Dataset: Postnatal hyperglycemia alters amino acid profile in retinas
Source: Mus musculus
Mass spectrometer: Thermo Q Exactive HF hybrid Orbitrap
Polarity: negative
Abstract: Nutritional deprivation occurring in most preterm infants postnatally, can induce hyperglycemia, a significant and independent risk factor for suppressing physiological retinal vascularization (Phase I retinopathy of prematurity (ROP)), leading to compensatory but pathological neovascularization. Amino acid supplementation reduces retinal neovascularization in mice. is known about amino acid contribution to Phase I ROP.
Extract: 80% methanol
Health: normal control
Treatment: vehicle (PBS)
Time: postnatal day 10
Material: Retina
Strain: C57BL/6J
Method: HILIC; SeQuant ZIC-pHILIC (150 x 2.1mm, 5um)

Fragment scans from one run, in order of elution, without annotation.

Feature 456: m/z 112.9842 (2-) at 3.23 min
STRONG, > 20 %: 68.9945. WEAK, ≤ 20 %: 112.9844.

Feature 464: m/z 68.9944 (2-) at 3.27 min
STRONG, > 20 %: 68.9945.

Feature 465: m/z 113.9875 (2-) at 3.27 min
STRONG, > 20 %: 68.9945,69.9978. WEAK, ≤ 20 %: 113.9877.

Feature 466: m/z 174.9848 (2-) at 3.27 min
STRONG, > 20 %: 68.9945,112.9843,148.0506. WEAK, ≤ 20 %: 70.1193,86.6617,88.3836,89.2491,115.4439,133.0400,133.8851,134.0351,146.2680.

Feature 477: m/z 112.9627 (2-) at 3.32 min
STRONG, > 20 %: 68.9945.

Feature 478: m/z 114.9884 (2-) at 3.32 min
STRONG, > 20 %: 68.9945. WEAK, ≤ 20 %: 69.9976,114.9888.

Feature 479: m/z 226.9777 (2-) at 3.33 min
STRONG, > 20 %: 68.9945,112.9844. WEAK, ≤ 20 %: 215.0944,215.1203.

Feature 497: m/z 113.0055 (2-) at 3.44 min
STRONG, > 20 %: 68.9945.

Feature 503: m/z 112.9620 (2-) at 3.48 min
STRONG, > 20 %: 68.9945.

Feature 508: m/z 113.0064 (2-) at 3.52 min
STRONG, > 20 %: 68.9945.

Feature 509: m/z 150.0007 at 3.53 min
STRONG, > 20 %: 150.0008. WEAK, ≤ 20 %: 50.9742,93.0459,96.1159.

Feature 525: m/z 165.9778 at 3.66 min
STRONG, > 20 %: 134.0058,165.9780. WEAK, ≤ 20 %: 57.9744,63.9433,79.9562,102.0335.

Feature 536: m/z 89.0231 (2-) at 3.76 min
STRONG, > 20 %: 52.2553,59.0128,63.0882,69.8366,89.0231.

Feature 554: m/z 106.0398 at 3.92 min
STRONG, > 20 %: 65.0133,106.0398. WEAK, ≤ 20 %: 57.3255,64.0180,72.3516,75.7820,84.6884,90.7547.

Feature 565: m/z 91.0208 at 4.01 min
STRONG, > 20 %: 74.9895. WEAK, ≤ 20 %: 50.0023,59.9660,75.9607,91.0207.

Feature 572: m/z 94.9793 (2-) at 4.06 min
STRONG, > 20 %: 76.9688,94.9794.

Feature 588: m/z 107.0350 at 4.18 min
STRONG, > 20 %: 65.0133,107.0352. WEAK, ≤ 20 %: 63.8965,64.0054,66.0084.

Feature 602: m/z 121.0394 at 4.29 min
STRONG, > 20 %: 56.9419,121.0402.

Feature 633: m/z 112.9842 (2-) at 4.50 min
STRONG, > 20 %: 68.9944. WEAK, ≤ 20 %: 112.9844.

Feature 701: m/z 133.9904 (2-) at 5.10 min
STRONG, > 20 %: 80.9640. WEAK, ≤ 20 %: 62.6784,71.7605,79.9562,133.9906.

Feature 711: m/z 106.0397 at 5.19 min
STRONG, > 20 %: 65.0132,106.0398. WEAK, ≤ 20 %: 60.1364,62.6784,64.0179,70.8055.

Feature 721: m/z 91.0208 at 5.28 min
STRONG, > 20 %: 74.9895. WEAK, ≤ 20 %: 50.0023,59.9661,75.9607,91.0207.

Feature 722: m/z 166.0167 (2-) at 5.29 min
STRONG, > 20 %: 79.9561,166.0169. WEAK, ≤ 20 %: 80.9638.

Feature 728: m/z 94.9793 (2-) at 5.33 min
STRONG, > 20 %: 76.9688,94.9794.

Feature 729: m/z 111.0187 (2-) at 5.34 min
STRONG, > 20 %: 111.0188. WEAK, ≤ 20 %: 69.2755,77.3852,78.2952,83.1494,103.9598.

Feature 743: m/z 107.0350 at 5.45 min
STRONG, > 20 %: 65.0132,107.0351. WEAK, ≤ 20 %: 64.0054,66.0084.

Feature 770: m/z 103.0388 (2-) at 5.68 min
STRONG, > 20 %: 57.0333,103.0388. WEAK, ≤ 20 %: 71.8621,80.0540,82.5711,88.0615,100.9435.

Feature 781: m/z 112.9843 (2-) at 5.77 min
STRONG, > 20 %: 68.9945. WEAK, ≤ 20 %: 62.6763,71.7560,72.8445,75.0440,79.6578,93.5575,133.8893.

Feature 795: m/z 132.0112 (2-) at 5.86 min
STRONG, > 20 %: 52.5867,61.1034,67.0289,76.0005,86.2262,90.8735,91.0290,91.8692,115.6663,132.0111.

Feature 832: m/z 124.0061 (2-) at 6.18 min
STRONG, > 20 %: 79.9561,124.0062. WEAK, ≤ 20 %: 51.3409,65.4154,76.9025,80.9642,112.7377,127.6227.

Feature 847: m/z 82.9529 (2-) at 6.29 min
STRONG, > 20 %: 82.9529. WEAK, ≤ 20 %: 56.5689,65.0281,66.9580.

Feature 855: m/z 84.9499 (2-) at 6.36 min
STRONG, > 20 %: 84.9499. WEAK, ≤ 20 %: 50.5646,51.0945,68.9550,100.5633.

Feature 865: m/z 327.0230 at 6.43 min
STRONG, > 20 %: 82.9529. WEAK, ≤ 20 %: 66.9580,213.0585.

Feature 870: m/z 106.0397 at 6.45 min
STRONG, > 20 %: 65.0132,106.0399. WEAK, ≤ 20 %: 64.0180,64.8142,70.5337.

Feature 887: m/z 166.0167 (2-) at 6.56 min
STRONG, > 20 %: 79.9561,166.0168. WEAK, ≤ 20 %: 80.9638,100.0391,102.0550,106.9795,124.0061.

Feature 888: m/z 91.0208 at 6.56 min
STRONG, > 20 %: 74.9895. WEAK, ≤ 20 %: 59.9661,65.0651,75.9610,91.0208.

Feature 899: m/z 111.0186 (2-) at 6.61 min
STRONG, > 20 %: 111.0188. WEAK, ≤ 20 %: 51.3072,69.8357,78.2925,84.1545,109.2687,116.1917,118.2811.

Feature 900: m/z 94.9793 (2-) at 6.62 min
STRONG, > 20 %: 76.9688,94.9794.

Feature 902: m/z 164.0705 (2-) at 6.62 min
STRONG, > 20 %: 72.0079,147.0440,164.0707. WEAK, ≤ 20 %: 64.6690,77.4811,77.9956,89.6372,100.8997,133.8917,183.3388.

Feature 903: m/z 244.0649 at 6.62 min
STRONG, > 20 %: 110.0236,111.0193,111.0273,153.0378,201.0591,244.0656. WEAK, ≤ 20 %: 66.0338,82.0287,108.0713,112.0221,154.0338,180.0811,208.2484,216.2290,226.2645.

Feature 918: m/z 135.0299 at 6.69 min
STRONG, > 20 %: 92.0242,135.0300. WEAK, ≤ 20 %: 65.0132,66.0083,133.0137.

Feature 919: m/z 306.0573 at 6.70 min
STRONG, > 20 %: 61.9871. WEAK, ≤ 20 %: 213.3956,213.4217.

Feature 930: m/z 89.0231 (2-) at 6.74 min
STRONG, > 20 %: 89.0232. WEAK, ≤ 20 %: 71.0124,79.9119,86.1449,96.2201.

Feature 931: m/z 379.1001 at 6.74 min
STRONG, > 20 %: 92.0242,135.0300. WEAK, ≤ 20 %: 65.0135,243.0623.

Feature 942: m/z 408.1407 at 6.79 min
STRONG, > 20 %: 164.0704,212.1318,243.0618. WEAK, ≤ 20 %: 72.0079,82.0287,110.0236,111.0191,120.0448,140.0346,147.0448,152.0348,153.0296,164.0350,200.0553,408.1449.

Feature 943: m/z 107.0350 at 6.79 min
STRONG, > 20 %: 65.0133,107.0352. WEAK, ≤ 20 %: 60.8927.

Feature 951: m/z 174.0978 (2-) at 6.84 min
STRONG, > 20 %: 75.0116,156.0743,174.0980. WEAK, ≤ 20 %: 57.0405,60.9814,61.7695,68.8736,98.0777,127.7691,154.6060.

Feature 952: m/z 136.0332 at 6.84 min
STRONG, > 20 %: 92.0241,93.0213,93.0278,136.0342. WEAK, ≤ 20 %: 65.0134,66.0168,134.0179.

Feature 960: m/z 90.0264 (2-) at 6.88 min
STRONG, > 20 %: 90.0265. WEAK, ≤ 20 %: 56.5655,102.5168,105.2005.

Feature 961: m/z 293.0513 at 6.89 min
STRONG, > 20 %: 92.0242,135.0300. WEAK, ≤ 20 %: 65.0132,293.0520.

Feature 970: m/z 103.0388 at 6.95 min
STRONG, > 20 %: 59.0126,73.0283. WEAK, ≤ 20 %: 53.4382,56.1444,73.4260,87.7554,103.0387.
